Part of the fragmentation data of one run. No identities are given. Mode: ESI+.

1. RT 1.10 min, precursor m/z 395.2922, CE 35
57.070;4, 58.074;3, 209.129;2, 210.133;3, 211.135;1, 276.180;2, 277.183;2, 293.207;2, 294.191;2, 294.210;2, 295.193;2, 302.188;1, 303.191;5, 304.194;5, 377.264;32, 378.268;100

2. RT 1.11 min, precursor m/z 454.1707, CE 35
453.169;19, 454.173;100

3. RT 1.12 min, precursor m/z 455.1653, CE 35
89.060;1, 455.170;100

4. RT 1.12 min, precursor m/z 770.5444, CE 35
57.070;1, 209.129;1, 292.203;1, 293.187;2, 293.206;1, 294.191;3, 302.188;4, 303.191;4, 304.194;1, 376.261;66, 377.264;100, 378.267;50, 393.288;3, 394.291;5, 395.295;2

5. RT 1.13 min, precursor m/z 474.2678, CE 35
59.061;100, 60.058;3, 60.064;7

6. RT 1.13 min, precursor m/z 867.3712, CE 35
453.169;100

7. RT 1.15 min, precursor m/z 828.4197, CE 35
414.217;100

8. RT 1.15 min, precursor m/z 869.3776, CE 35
453.169;54, 454.173;79, 455.170;100

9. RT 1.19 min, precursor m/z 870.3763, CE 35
453.169;28, 454.173;52, 455.170;100, 456.172;76

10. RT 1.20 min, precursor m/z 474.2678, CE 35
59.061;100, 60.058;2, 60.064;7

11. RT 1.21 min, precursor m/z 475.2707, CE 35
59.061;100, 60.058;4, 60.064;11

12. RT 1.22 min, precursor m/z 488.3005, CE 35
73.076;2, 74.097;100, 119.086;4, 313.274;2, 314.278;3, 315.281;3, 316.284;2

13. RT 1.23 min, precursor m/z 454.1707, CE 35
453.169;20, 454.173;100

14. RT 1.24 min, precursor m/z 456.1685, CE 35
69.070;5, 72.887;4, 73.047;4, 89.060;11, 90.923;4, 133.086;5, 200.216;4, 214.960;4, 252.307;4, 283.228;7, 284.230;6, 285.243;10, 303.727;4, 320.300;4, 352.936;4, 363.389;4, 407.407;4, 456.172;100

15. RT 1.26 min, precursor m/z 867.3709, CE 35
453.169;100, 549.491;1

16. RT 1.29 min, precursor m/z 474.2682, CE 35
59.061;100, 60.058;2, 60.064;6, 285.243;1

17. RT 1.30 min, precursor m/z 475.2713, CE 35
57.975;1, 59.061;100, 60.058;3, 60.064;13, 76.041;1, 82.968;2, 194.889;2

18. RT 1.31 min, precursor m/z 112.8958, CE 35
70.066;63, 81.995;79, 112.896;100

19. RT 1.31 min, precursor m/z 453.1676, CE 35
102.091;1, 453.169;100

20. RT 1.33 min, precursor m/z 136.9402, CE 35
50.078;43, 81.070;100, 95.086;62, 101.089;44

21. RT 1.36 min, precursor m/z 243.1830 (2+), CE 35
57.070;1, 58.065;2, 62.060;13, 67.055;2, 79.055;1, 81.070;17, 84.081;12, 85.065;1, 95.086;3, 102.092;100, 103.095;4, 123.117;29, 124.121;2, 128.107;4, 142.159;1, 184.170;1, 243.184;41, 302.197;34, 303.201;5, 424.307;7, 425.309;1

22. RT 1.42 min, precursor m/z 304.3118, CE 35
58.066;28, 91.055;100, 212.238;31

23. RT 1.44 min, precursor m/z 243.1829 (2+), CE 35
54.948;3, 55.565;3, 57.070;3, 62.060;10, 67.055;3, 77.392;2, 80.531;3, 81.070;17, 84.081;10, 91.087;2, 92.427;2, 92.521;2, 92.551;2, 102.092;100, 103.095;4, 123.117;27, 128.107;3, 142.318;3, 163.822;3, 173.548;5, 182.390;3, 203.628;3, 235.354;3, 243.184;40, 302.197;34, 368.696;3, 388.735;3, 424.305;4

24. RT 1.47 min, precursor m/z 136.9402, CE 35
81.070;100, 103.104;50, 113.060;50

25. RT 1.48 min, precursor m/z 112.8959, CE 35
66.058;19, 80.900;22, 112.896;100

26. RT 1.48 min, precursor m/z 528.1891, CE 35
97.866;10, 111.975;10, 112.896;50, 114.893;24, 281.324;13, 287.008;10, 441.100;11, 528.191;100

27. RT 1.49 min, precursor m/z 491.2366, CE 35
51.941;53, 58.004;65, 99.044;67, 112.896;100, 114.893;79, 134.999;60, 149.993;69, 179.982;68, 321.106;65, 385.846;62, 491.237;92

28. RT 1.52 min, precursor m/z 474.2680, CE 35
59.061;100, 60.064;5, 85.990;2, 112.896;4, 114.893;6, 119.086;2, 135.821;2, 149.958;2, 149.968;3, 149.978;2, 149.997;2, 256.300;2, 312.128;2, 447.742;2

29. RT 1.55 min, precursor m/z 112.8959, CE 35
53.075;18, 83.054;16, 112.896;100

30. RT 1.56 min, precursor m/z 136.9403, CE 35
81.070;100, 95.086;89, 114.022;60

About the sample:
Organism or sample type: Vibrio cholerae
Mass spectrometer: Thermo Fusion Orbitrap
Method: hilic pos
Strain: N16961 background
Material: bacterial cells
Project: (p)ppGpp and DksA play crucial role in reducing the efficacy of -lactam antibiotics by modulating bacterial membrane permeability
